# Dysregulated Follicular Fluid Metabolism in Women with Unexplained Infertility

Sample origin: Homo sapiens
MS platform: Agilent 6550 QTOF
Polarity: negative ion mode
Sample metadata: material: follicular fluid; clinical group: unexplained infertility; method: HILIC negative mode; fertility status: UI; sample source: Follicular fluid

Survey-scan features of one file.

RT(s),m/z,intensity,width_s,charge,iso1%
599,244.988,8.5e2,9,-,-
599,255.078,7.1e2,28,-,-
599,164.998,7.1e2,18,-,-
599,177.000,6.8e2,23,-,-
599,336.993,5.0e2,19,-,-
599,381.002,3.8e2,12,-,-
599,361.001,3.4e2,19,-,-
602,266.988,9.5e2,32,-,-
602,247.031,9.0e2,15,-,-
602,130.968,7.1e2,40,-,-
602,315.009,6.2e2,14,-,-
602,123.008,5.5e2,32,-,-
602,370.999,4.1e2,17,-,-
602,177.042,3.6e2,21,-,-
604,133.014,5.8e2,23,-,-
604,257.073,4.8e2,33,-,-
604,167.021,4.4e2,26,-,-
604,349.001,4.4e2,17,-,-
607,341.004,1.0e3,33,-,-
607,300.997,7.6e2,22,-,-
607,222.843,5.6e2,13,-,-
607,302.991,5.3e2,17,-,-
607,172.041,4.5e2,27,-,-
607,251.093,4.3e2,41,-,-
607,199.970,4.2e2,11,-,-
607,365.009,3.9e2,16,-,-
607,367.003,3.6e2,20,-,-
607,377.010,3.5e2,22,-,-
607,566.971,3.3e2,16,-,-
609,280.988,1.0e3,35,-,-
609,286.997,8.0e2,15,-,-
609,406.127,5.3e2,24,-,-
609,190.012,2.9e2,21,-,-
610,206.028,9.9e2,37,-,-
610,286.987,9.2e2,23,-,-
610,387.026,6.2e2,35,-,-
610,384.996,4.1e2,38,-,-
610,154.869,3.0e2,15,-,-
611,158.980,8.6e2,12,-,-
611,218.989,6.9e2,28,-,-
